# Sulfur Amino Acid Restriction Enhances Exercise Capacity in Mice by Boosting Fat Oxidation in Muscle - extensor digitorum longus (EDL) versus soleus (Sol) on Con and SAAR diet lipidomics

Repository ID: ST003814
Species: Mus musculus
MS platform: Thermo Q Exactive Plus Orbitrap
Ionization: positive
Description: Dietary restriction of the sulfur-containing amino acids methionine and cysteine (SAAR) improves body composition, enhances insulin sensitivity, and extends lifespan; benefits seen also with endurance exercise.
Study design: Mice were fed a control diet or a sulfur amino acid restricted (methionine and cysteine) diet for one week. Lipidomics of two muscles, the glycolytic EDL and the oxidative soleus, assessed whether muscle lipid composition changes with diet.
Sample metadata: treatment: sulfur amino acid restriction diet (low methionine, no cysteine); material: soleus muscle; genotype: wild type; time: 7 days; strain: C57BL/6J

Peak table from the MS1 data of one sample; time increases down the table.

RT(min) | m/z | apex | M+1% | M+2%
7.78 | 526.316 | 2.6e6 | 37 | -
7.78 | 722.504 | 2.2e6 | 43 | -
7.78 | 352.248 | 2.0e6 | 24 | -
7.78 | 369.203 | 1.9e6 | - | -
7.78 | 488.358 | 1.8e6 | 23 | 22
7.78 | 341.352 | 1.3e6 | 21 | -
7.78 | 673.407 | 9.0e5 | 50 | -
7.78 | 407.315 | 8.7e5 | - | -
7.78 | 343.190 | 8.5e5 | - | -
7.78 | 683.391 | 8.0e5 | - | -
7.78 | 396.331 | 7.1e5 | - | -
7.78 | 250.188 | 6.8e5 | - | -
7.78 | 418.331 | 4.6e5 | - | -
7.78 | 518.324 | 4.1e5 | - | -
7.78 | 614.353 | 4.0e5 | - | -
7.78 | 325.213 | 3.4e5 | - | -
7.78 | 402.321 | 3.2e5 | - | -
7.81 | 361.270 | 1.4e6 | 22 | -
7.81 | 438.393 | 1.2e6 | 30 | -
7.81 | 376.232 | 9.4e5 | - | -
7.81 | 546.285 | 8.9e5 | 41 | -
7.81 | 308.151 | 8.3e5 | - | -
7.81 | 414.300 | 8.2e5 | - | -
7.81 | 363.206 | 7.1e5 | - | -
7.81 | 531.271 | 6.8e5 | - | -
7.81 | 586.452 | 6.4e5 | - | -
7.81 | 375.252 | 6.0e5 | - | -
7.81 | 296.222 | 5.5e5 | - | -
7.81 | 493.313 | 5.5e5 | - | -
7.81 | 402.357 | 5.0e5 | - | -
7.81 | 327.289 | 4.6e5 | - | -
7.81 | 359.159 | 4.5e5 | - | -
7.81 | 405.297 | 4.5e5 | - | -
7.81 | 360.253 | 3.9e5 | - | -
7.81 | 435.308 | 3.6e5 | - | -
7.83 | 309.159 | 1.9e6 | 24 | -
7.83 | 497.317 | 1.8e6 | 22 | 40
7.83 | 341.208 | 1.6e6 | 18 | -
7.83 | 412.378 | 1.4e6 | 26 | -
7.83 | 426.393 | 1.4e6 | 27 | -
7.83 | 341.304 | 8.2e5 | - | -
7.83 | 655.396 | 7.1e5 | - | -
7.83 | 359.257 | 6.3e5 | - | -
7.83 | 440.409 | 5.9e5 | - | -
7.83 | 372.346 | 4.4e5 | - | -
7.83 | 458.383 | 4.4e5 | - | -
7.83 | 251.154 | 4.3e5 | - | -
7.83 | 381.383 | 4.2e5 | - | -
7.83 | 356.315 | 4.0e5 | - | -
7.83 | 398.362 | 3.6e5 | - | -
7.83 | 253.252 | 3.3e5 | - | -
7.85 | 678.478 | 2.5e6 | 43 | -
7.85 | 446.323 | 1.3e6 | - | -
7.85 | 293.208 | 1.2e6 | - | -
7.85 | 342.336 | 9.6e5 | - | -
7.85 | 383.315 | 6.5e5 | - | -
7.85 | 357.260 | 3.7e5 | - | -
7.85 | 430.352 | 3.7e5 | - | -
7.85 | 450.357 | 3.6e5 | - | -
7.85 | 453.357 | 3.6e5 | - | -
7.85 | 354.336 | 3.3e5 | - | -
7.88 | 556.441 | 2.0e6 | 28 | -
7.88 | 421.232 | 1.7e6 | 19 | -
7.88 | 500.370 | 1.5e6 | 29 | -
7.88 | 444.331 | 1.3e6 | - | -
7.88 | 498.355 | 1.1e6 | - | -
7.88 | 251.179 | 1.1e6 | - | -
7.88 | 334.191 | 8.1e5 | - | -
7.88 | 335.279 | 8.0e5 | - | -
7.88 | 360.362 | 7.6e5 | - | -
7.88 | 271.226 | 7.1e5 | - | -
7.88 | 486.378 | 6.0e5 | - | -
7.88 | 359.211 | 5.2e5 | - | -
7.88 | 516.366 | 5.1e5 | - | -
7.88 | 351.192 | 4.8e5 | - | -
7.88 | 514.410 | 4.7e5 | - | -
7.88 | 449.287 | 4.5e5 | - | -
7.88 | 352.305 | 3.2e5 | - | -
7.90 | 512.300 | 1.8e6 | 32 | -
7.90 | 374.289 | 1.5e6 | 18 | -
7.90 | 348.237 | 1.1e6 | - | -
7.90 | 542.426 | 6.5e5 | - | -
7.90 | 355.224 | 5.1e5 | - | -
7.90 | 421.330 | 5.0e5 | - | -
7.90 | 738.442 | 4.7e5 | - | -
7.90 | 776.572 | 3.6e5 | - | -
7.92 | 634.452 | 3.2e6 | 36 | 8
7.92 | 460.326 | 2.8e6 | 23 | -
7.92 | 406.279 | 1.7e6 | - | -
7.92 | 313.273 | 1.6e6 | 20 | -
7.92 | 434.310 | 1.6e6 | - | -
7.92 | 412.341 | 1.4e6 | 24 | -
7.92 | 743.418 | 1.2e6 | - | -
7.92 | 448.326 | 1.2e6 | - | -
7.92 | 273.184 | 1.0e6 | - | -
7.92 | 395.315 | 8.5e5 | 26 | -
7.92 | 333.242 | 7.0e5 | - | -
7.92 | 399.177 | 6.5e5 | - | -
7.92 | 378.248 | 5.6e5 | - | -
7.92 | 517.255 | 4.7e5 | - | -
